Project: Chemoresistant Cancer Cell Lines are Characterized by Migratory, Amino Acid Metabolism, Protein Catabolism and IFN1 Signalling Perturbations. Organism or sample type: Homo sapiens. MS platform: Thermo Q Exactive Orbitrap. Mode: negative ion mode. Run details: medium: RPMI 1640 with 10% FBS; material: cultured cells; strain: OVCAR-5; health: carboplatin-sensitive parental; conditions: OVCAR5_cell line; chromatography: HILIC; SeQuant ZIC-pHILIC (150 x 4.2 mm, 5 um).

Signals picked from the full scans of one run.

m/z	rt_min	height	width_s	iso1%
145.0312	11.36	1.6e6	8	-
145.0734	11.36	1.1e6	8	-
251.7798	11.36	2.6e5	24	-
205.8688	11.36	2.5e5	5	-
203.8023	11.36	2.3e5	6	-
216.7951	11.38	2.0e6	20	-
597.3861	11.38	6.6e5	21	-
187.0972	11.38	4.3e5	15	-
98.9336	11.39	1.2e6	66	-
321.6962	11.39	3.8e5	20	-
305.7280	11.39	3.7e5	25	-
137.9538	11.39	2.8e5	45	-
365.7310	11.39	2.3e5	8	-
218.7926	11.41	5.7e5	16	-
355.0281	11.41	4.5e5	16	-
245.9501	11.41	3.5e5	15	-
168.0497	11.41	3.5e5	67	-
212.7998	11.42	2.2e6	21	-
353.0297	11.42	9.0e5	13	-
303.7301	11.42	5.7e5	22	-
224.8014	11.42	2.8e5	19	-
194.8340	11.42	2.5e5	10	-
145.0347	11.44	1.7e6	7	-
336.6547	11.44	3.3e5	11	-
314.6938	11.44	3.2e5	14	-
319.6986	11.44	2.9e5	17	-
515.3268	11.47	1.7e6	33	-
325.6913	11.47	3.6e5	18	-
283.0778	11.48	4.7e5	7	-
145.0408	11.53	2.6e6	15	-
271.9658	11.53	1.9e6	24	-
143.9187	11.53	1.1e6	15	-
741.4953	11.53	5.3e5	14	-
241.8166	11.53	3.8e5	12	-
361.6759	11.53	3.1e5	6	-
369.8639	11.54	4.9e5	16	-
239.8186	11.56	3.5e5	11	-
211.7920	11.56	2.9e5	13	-
157.1229	11.56	2.7e5	36	-
141.9204	11.57	2.6e6	15	-
263.7778	11.57	1.0e6	13	-
144.1709	11.57	7.4e5	11	-
332.8847	11.57	2.6e5	11	-
163.8820	11.59	1.6e6	20	-
288.7993	11.59	1.5e6	10	-
145.0767	11.59	8.9e5	10	-
145.9369	11.59	6.6e5	15	-
357.6807	11.59	4.8e5	15	-
218.8279	11.59	4.2e5	25	-
382.7018	11.59	3.8e5	14	-
359.6785	11.60	5.4e5	13	-
530.4529	11.60	3.0e5	15	-
124.9910	11.62	5.1e5	12	-
513.7425	11.63	7.2e5	28	-
273.0757	11.63	6.3e5	14	-
213.7895	11.63	5.5e5	15	-
367.8658	11.63	4.2e5	8	-
248.8933	11.65	2.0e6	9	-
250.8170	11.65	1.9e6	13	-
248.8192	11.65	1.6e6	12	-
250.8912	11.65	9.7e5	8	-
319.7853	11.65	8.4e5	14	-
341.7476	11.65	6.5e5	9	-
384.6995	11.65	5.7e5	15	-
150.9204	11.65	5.0e5	12	-
430.6791	11.65	3.9e5	6	-
400.8602	11.65	3.6e5	8	-
336.6551	11.65	2.8e5	8	-
230.8531	11.67	1.8e6	14	-
232.8511	11.67	1.6e6	15	-
321.7838	11.67	1.3e6	11	-
226.8687	11.67	1.1e6	6	-
339.7495	11.67	9.1e5	11	-
252.8146	11.67	9.0e5	10	-
243.8988	11.67	7.9e5	8	-
332.9549	11.67	6.7e5	10	-
337.7518	11.67	6.5e5	10	-
242.0778	11.67	4.4e5	9	-
323.7816	11.67	4.4e5	14	-
296.7803	11.67	3.7e5	15	-
402.8583	11.67	3.2e5	7	-
423.8149	11.67	2.8e5	6	-
209.9484	11.67	2.7e5	6	-
224.8708	11.68	1.7e6	9	-
222.8740	11.68	1.6e6	9	-
275.9430	11.68	9.8e5	11	-
277.9411	11.68	5.2e5	11	-
334.9520	11.68	4.4e5	9	-
292.7840	11.68	4.0e5	20	-
516.3291	11.68	3.4e5	22	-
234.8495	11.68	3.2e5	10	-
215.7870	11.68	2.8e5	14	-
208.0458	11.70	9.5e5	14	-
375.8393	11.70	4.7e5	11	-
373.8413	11.70	4.7e5	6	-
490.5960	11.70	3.5e5	13	-
386.8353	11.70	2.6e5	9	-
121.0504	11.71	2.4e6	12	-
123.9887	11.71	1.1e6	16	-
146.0820	11.71	1.0e6	11	-
288.1561	11.71	7.7e5	12	-
214.0213	11.71	4.8e5	5	-
250.9218	11.73	4.7e5	14	-
154.0873	11.73	3.8e5	24	-
248.9241	11.74	5.3e5	13	-
145.0827	11.76	6.8e5	8	-
233.9829	11.77	4.2e5	7	-
180.0334	11.79	1.8e6	14	-
230.0277	11.79	1.2e6	18	-
123.9063	11.79	5.0e5	11	-
359.0058	11.82	4.7e5	7	-
297.0835	11.82	4.1e5	6	-
243.0618	11.85	1.9e6	14	-
420.8136	11.85	1.9e6	30	-
356.1380	11.85	7.7e5	16	-
389.1199	11.85	5.3e5	7	-
102.0639	11.86	1.2e6	17	-
207.0506	11.86	9.1e5	24	-
291.1084	11.86	7.0e5	20	-
221.7888	11.88	3.9e5	37	-
356.0308	11.88	3.9e5	8	-
424.8095	11.91	2.5e6	19	-
340.8467	11.91	2.4e6	14	-
127.0400	11.91	2.2e6	23	-
167.0321	11.91	1.6e6	23	-
313.0899	11.91	1.4e6	16	-
295.9048	11.91	1.0e6	15	-
530.4545	11.91	9.5e5	11	-
336.6546	11.91	8.8e5	27	-
245.9496	11.91	7.9e5	16	-
346.8399	11.91	7.6e5	10	-
335.0721	11.91	5.7e5	14	-
426.8078	11.91	5.6e5	33	-
89.0271	11.91	5.1e5	15	-
337.8749	11.91	4.8e5	6	-
208.9699	11.92	1.6e6	17	-
511.7445	11.92	8.4e5	31	-
528.4562	11.92	6.0e5	21	-
246.9439	11.94	2.0e6	19	-
144.1702	11.94	1.1e6	15	-
526.4580	11.94	4.0e5	15	-
332.6595	11.95	2.3e6	32	-
344.8422	11.95	2.1e6	15	-
334.6569	11.95	1.6e6	33	-
532.4512	11.95	9.0e5	8	-
301.7669	11.95	9.0e5	53	-
598.3894	11.95	5.4e5	13	-
229.7910	11.95	3.5e5	9	-
328.6641	11.97	9.7e5	28	-
332.8849	11.97	5.7e5	14	-
509.7471	11.97	4.9e5	5	-
534.4477	11.97	3.4e5	7	-
330.6617	11.98	2.3e6	33	-
148.0581	11.98	9.9e5	24	-
297.9029	11.98	8.2e5	20	-
407.6565	11.98	4.2e5	18	-
221.8114	12.00	5.0e5	9	-
256.2356	12.00	4.5e5	41	-
597.3858	12.01	1.3e6	17	-
146.0346	12.01	4.2e5	6	-
305.7279	12.03	3.5e5	21	-
219.1748	12.03	3.4e5	7	-
91.0399	12.03	3.0e5	17	-
232.0643	12.04	3.8e5	15	-
92.0674	12.04	2.9e5	9	-
229.0325	12.06	5.4e5	23	-
207.0245	12.06	4.3e5	17	-
152.9953	12.06	3.3e5	7	-
145.0939	12.07	5.3e5	6	-
144.1729	12.09	5.1e5	5	-
175.0609	12.09	4.8e5	26	-
195.9953	12.09	3.3e5	10	-
492.5934	12.09	3.2e5	22	-
145.0175	12.09	3.0e5	6	-
293.1755	12.10	5.7e5	61	-
372.2208	12.10	3.4e5	11	-
304.9003	12.10	2.7e5	8	-
183.1389	12.10	2.6e5	15	-
98.9666	12.10	2.3e5	20	-
303.7301	12.12	4.3e5	17	-
176.0713	12.12	3.9e5	28	-
122.0853	12.13	1.7e6	14	-
167.0572	12.13	3.1e5	23	-
203.8698	12.13	2.7e5	6	-
314.6978	12.13	2.3e5	5	-
216.7951	12.15	2.4e6	31	-
215.9673	12.15	7.1e5	10	-
218.7926	12.15	7.0e5	31	-
149.0451	12.15	4.8e5	14	-
197.9927	12.15	2.3e5	5	-
452.3313	12.16	9.6e5	68	-
226.1639	12.16	5.3e5	80	-
199.1339	12.16	4.5e5	15	-
208.8334	12.16	3.0e5	10	-
213.9696	12.18	6.5e5	11	-
295.0719	12.18	2.6e5	6	-
490.5956	12.18	2.3e5	12	-
513.3283	12.19	2.4e6	70	-
400.1287	12.21	5.6e5	16	-
187.1084	12.21	4.4e5	14	-
118.9333	12.21	3.0e5	9	-
91.0285	12.22	2.5e5	5	-
563.5601	12.22	2.3e5	6	-
677.4952	12.24	6.5e5	66	-
323.6938	12.24	4.2e5	24	-
384.6990	12.24	3.8e5	20	-
249.7815	12.24	3.2e5	14	-
314.6937	12.24	2.8e5	11	-
168.0495	12.24	2.7e5	18	-
312.6960	12.24	2.6e5	13	-
219.1749	12.25	2.8e5	10	-
238.1080	12.25	2.4e5	11	-
170.9965	12.27	4.5e5	12	-
105.0190	12.28	7.0e5	14	-
203.8537	12.28	3.6e5	19	-
205.8690	12.30	3.7e5	7	-
407.0429	12.30	2.3e5	11	-
741.4970	12.32	5.6e5	28	-
211.9541	12.33	1.5e6	18	-
588.2045	12.33	3.9e5	24	-
145.0269	12.35	2.0e6	4	-
213.9517	12.35	1.4e6	16	-
585.2028	12.35	1.3e6	34	37
405.6587	12.35	1.1e6	36	-
145.0025	12.35	7.2e5	11	-
145.0984	12.35	4.5e5	5	-
311.8498	12.35	4.3e5	19	-
516.3294	12.35	3.1e5	17	-
315.7309	12.35	2.3e5	15	-
179.0556	12.36	1.1e6	16	-
304.8825	12.36	6.1e5	13	-
307.8666	12.36	4.6e5	17	-
191.0192	12.36	4.5e5	17	-
195.9767	12.36	4.0e5	18	-
393.8148	12.36	3.5e5	16	-
103.9987	12.36	3.4e5	15	-
587.2006	12.38	1.4e6	34	-
243.9520	12.38	1.1e6	14	-
120.0696	12.38	7.8e5	14	-
193.9880	12.38	6.7e5	11	-
422.8117	12.39	1.3e6	12	-
391.8169	12.39	6.1e5	13	-
297.9026	12.39	4.3e5	10	-
144.1721	12.41	1.4e6	6	-
145.9375	12.41	1.3e6	4	-
206.9719	12.41	9.8e5	17	-
193.9798	12.41	7.0e5	15	-
355.0280	12.41	5.1e5	12	-
154.0484	12.41	3.9e5	9	-
233.9811	12.41	3.8e5	18	-
426.8081	12.41	3.0e5	8	-
313.8480	12.41	3.0e5	17	-
331.8812	12.42	2.0e6	12	-
127.0399	12.42	1.3e6	12	-
335.8770	12.42	1.0e6	13	-
420.8136	12.42	7.5e5	13	-
207.0505	12.42	5.7e5	14	-
221.8114	12.42	4.2e5	4	-
206.0465	12.42	3.3e5	31	-
291.0318	12.42	3.1e5	12	-
597.3859	12.44	1.4e6	14	40
353.0296	12.44	8.9e5	11	-
295.9044	12.44	4.1e5	7	-
223.8096	12.44	3.5e5	23	-
302.8845	12.45	1.3e6	17	-
167.0321	12.45	9.7e5	15	-
300.8864	12.45	9.3e5	15	-
145.9403	12.45	8.4e5	5	-
424.8096	12.45	8.1e5	12	-
144.1687	12.45	8.0e5	9	-
229.7905	12.45	4.2e5	77	-
221.7888	12.45	3.7e5	8	-
195.9856	12.45	3.7e5	16	-
342.8444	12.47	6.6e5	14	-
287.7974	12.47	3.2e5	13	-
372.2212	12.47	3.0e5	9	-
229.0327	12.48	4.5e5	14	-
171.0659	12.48	3.4e5	36	-
124.9053	12.48	2.8e5	17	-
589.1989	12.50	7.1e5	12	-
168.0496	12.50	2.5e5	16	-
149.0451	12.51	8.1e5	13	-
218.8278	12.51	5.3e5	24	-
203.8691	12.51	4.2e5	16	-
305.8691	12.51	2.8e5	9	-
340.8470	12.53	5.0e5	18	-
91.0284	12.53	2.8e5	12	-
96.9695	12.56	7.2e5	72	-
176.0713	12.59	4.2e5	123	-
98.9336	12.60	8.7e5	57	-
572.0786	12.60	4.1e5	10	-
231.1094	12.60	2.9e5	14	-
528.4560	12.63	5.5e5	13	-
530.4533	12.63	5.2e5	14	-
532.4508	12.63	3.5e5	15	-
205.8682	12.63	3.4e5	22	-
118.9333	12.63	2.9e5	15	-
259.7824	12.63	2.5e5	10	-
314.6936	12.65	3.6e5	12	-
218.7927	12.66	7.7e5	46	-
196.8316	12.66	2.4e5	17	-
105.0191	12.68	1.3e6	12	-
336.6546	12.68	6.4e5	42	-
168.0775	12.68	5.0e5	21	-
312.6963	12.68	3.9e5	20	-
526.4585	12.68	2.3e5	9	-
216.7951	12.69	2.8e6	50	-
222.0979	12.69	1.3e6	11	8
203.8140	12.69	2.9e5	24	-
101.0242	12.71	3.2e5	14	-
232.9279	12.72	1.4e6	13	-
290.0877	12.74	1.1e6	22	20
234.9255	12.74	1.1e6	13	-
323.6938	12.74	5.4e5	41	-
305.7280	12.74	3.5e5	14	-
236.9231	12.74	2.4e5	15	-
307.7607	12.74	2.3e5	32	-
295.0834	12.80	6.7e5	10	-
241.9880	12.81	4.6e5	16	-
587.3652	12.81	3.0e5	14	-
287.0981	12.83	3.1e5	10	-
325.6914	12.83	2.4e5	45	-
190.0935	12.84	1.6e6	14	-
175.0608	12.84	6.8e5	23	-
391.1536	12.84	5.7e5	15	23
423.0607	12.84	4.1e5	11	-
281.9803	12.84	2.5e5	20	-
383.1216	12.86	1.6e6	12	22
311.1150	12.86	4.0e5	10	-
425.0583	12.86	3.3e5	10	-
202.0483	12.88	1.6e6	19	11
168.0332	12.88	7.7e5	16	-
332.1347	12.88	4.4e5	11	-
487.3051	12.89	4.3e5	21	35
205.7954	12.89	3.6e5	11	-
205.8116	12.89	3.5e5	37	-
319.6984	12.89	2.8e5	46	-
259.9901	12.89	2.6e5	20	-
277.9648	12.91	8.3e5	14	-
279.9623	12.91	6.7e5	13	-
303.7302	12.91	4.4e5	49	-
405.1037	12.91	4.4e5	15	-
620.3685	12.91	2.4e5	19	-
267.7475	12.92	2.9e5	10	-
205.8638	12.92	2.8e5	5	-
250.9570	12.92	2.3e5	15	-
242.0406	12.94	3.7e5	23	-
173.0929	12.97	1.1e6	16	-
218.0488	12.98	2.9e5	14	-
94.9804	13.00	1.6e6	158	-
246.0462	13.00	4.1e5	12	-
342.9408	13.00	3.9e5	8	-
132.0300	13.00	3.8e5	10	-
308.0128	13.00	2.4e5	11	-
267.0248	13.00	2.4e5	12	-
332.6594	13.01	2.6e6	49	-
321.6960	13.01	5.7e5	36	-
276.7132	13.03	2.5e5	56	-
157.0503	13.03	2.3e5	97	-
386.6984	13.04	3.5e5	18	-
432.5559	13.04	2.4e5	8	-
330.6619	13.06	2.5e6	40	-
334.6570	13.06	1.8e6	46	-
94.9804	13.06	1.7e6	42	-
238.7561	13.06	1.4e6	59	-
328.6643	13.06	9.1e5	44	-
297.7668	13.06	7.6e5	26	-
315.7323	13.06	3.6e5	24	-
532.4517	13.06	3.5e5	15	-
312.6957	13.06	3.3e5	15	-
430.5579	13.07	3.4e5	15	-
208.8334	13.07	2.8e5	46	-
172.9575	13.09	3.2e5	6	-
382.1351	13.10	3.1e5	12	-
205.7991	13.10	2.9e5	9	-
203.8018	13.10	2.3e5	8	-
313.7341	13.13	3.6e5	27	-
224.8018	13.13	3.2e5	31	-
137.9536	13.13	2.8e5	54	-
478.6237	13.13	2.6e5	26	-
388.6964	13.13	2.3e5	36	-
384.6999	13.15	4.3e5	50	-
332.8240	13.15	2.4e5	16	-
587.3652	13.16	4.7e5	16	-
332.9886	13.16	4.2e5	8	-
135.0504	13.16	2.4e5	15	-
197.0300	13.18	2.8e5	10	-
293.0489	13.18	2.3e5	7	-
164.0385	13.19	2.6e6	14	-
279.0525	13.19	3.3e5	9	-
205.7958	13.19	2.9e5	7	-
236.9229	13.21	7.5e5	14	-
205.8519	13.21	4.1e5	102	-
271.0667	13.21	2.7e5	8	-
196.9515	13.21	2.4e5	15	-
331.5549	13.24	7.3e5	13	35
145.0616	13.25	2.5e5	12	-
226.7995	13.25	2.4e5	40	-
407.6565	13.27	3.6e5	41	-
205.8644	13.27	2.3e5	9	-
